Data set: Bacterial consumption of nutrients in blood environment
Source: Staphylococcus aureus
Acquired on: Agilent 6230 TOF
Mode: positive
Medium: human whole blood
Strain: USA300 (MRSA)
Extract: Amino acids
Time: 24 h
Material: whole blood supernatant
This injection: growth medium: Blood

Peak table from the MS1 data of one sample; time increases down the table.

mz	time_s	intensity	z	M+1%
525.289	240	8.4e3	-	-
174.087	240	7.3e3	-	-
239.228	241	3.5e4	-	-
614.488	241	1.4e4	-	-
540.444	241	7.9e3	-	-
208.118	241	7.0e3	-	-
128.072	242	2.0e4	-	-
229.144	242	9.6e3	-	-
470.363	242	7.7e3	-	-
1172.518	242	7.4e3	-	-
600.472	242	7.4e3	-	-
965.473	242	7.2e3	-	-
381.205	242	6.9e3	-	-
185.159	243	1.3e4	-	-
540.214	243	1.3e4	-	-
263.160	243	9.8e3	-	-
466.332	243	7.5e3	-	-
401.342	244	1.2e4	-	-
57.069	244	1.0e4	-	-
594.135	244	8.5e3	-	-
423.238	244	7.7e3	-	-
352.186	244	7.0e3	-	-
280.188	244	6.8e3	-	-
183.164	245	3.7e4	-	-
452.381	245	8.0e3	-	-
496.421	245	7.4e3	-	-
541.242	246	1.2e4	-	-
512.418	246	1.1e4	-	-
496.314	246	8.2e3	-	-
542.232	246	7.2e3	-	-
571.460	246	6.8e3	-	-
438.381	247	2.7e4	-	-
490.224	247	1.0e4	-	-
422.305	247	8.5e3	-	-
638.658	247	8.1e3	-	-
582.416	247	6.4e3	-	-
484.155	247	6.3e3	-	-
902.527	248	2.3e4	1	50
610.627	248	2.1e4	1	43
427.364	248	1.5e4	-	-
924.508	248	1.5e4	1	61
241.225	248	1.2e4	-	-
258.117	248	8.4e3	-	-
796.582	248	7.4e3	-	-
218.146	248	6.9e3	-	-
330.212	248	6.9e3	-	-
737.546	249	1.7e4	1	30
881.349	249	1.2e4	-	-
96.044	249	1.1e4	-	-
450.333	249	7.4e3	-	-
190.140	249	6.7e3	-	-
416.294	249	6.4e3	-	-
369.246	250	1.0e4	-	-
472.343	250	9.8e3	-	-
371.275	250	8.4e3	-	-
475.106	250	6.3e3	-	-
393.251	251	1.6e4	-	-
457.436	251	1.0e4	-	-
556.442	251	8.2e3	-	-
526.434	252	2.8e4	-	-
147.104	252	2.4e4	-	-
832.582	252	2.4e4	-	-
585.272	252	1.7e4	-	-
926.523	252	1.2e4	1	53
470.373	252	9.8e3	-	-
229.145	252	9.1e3	-	-
466.337	252	9.0e3	-	-
147.073	253	2.2e4	-	-
620.407	253	1.5e4	1	46
636.426	253	7.9e3	-	-
149.052	254	1.8e4	-	-
658.511	254	1.0e4	-	-
904.540	254	9.4e3	-	-
190.067	254	8.6e3	-	-
228.196	254	8.5e3	-	-
206.096	255	3.2e4	-	-
150.043	255	1.3e4	-	-
450.328	255	7.3e3	-	-
586.278	255	6.4e3	-	-
844.527	256	1.5e4	1	54
468.391	256	1.1e4	-	-
214.256	256	7.7e3	-	-
151.091	257	2.1e4	-	-
522.208	257	1.7e4	1	33
731.542	257	1.0e4	-	-
647.120	257	7.1e3	-	-
488.364	257	6.8e3	-	-
379.200	258	1.5e4	-	-
458.372	258	1.0e4	-	-
1008.495	258	7.5e3	-	-
834.600	259	1.6e4	1	49
846.542	259	1.3e4	-	-
766.572	260	3.6e4	-	-
792.591	260	2.7e4	-	-
802.538	260	2.1e4	1	49
572.154	260	1.7e4	-	-
318.192	260	9.6e3	-	-
308.111	260	8.7e3	-	-
228.200	260	7.5e3	-	-
78.091	261	3.1e4	-	-
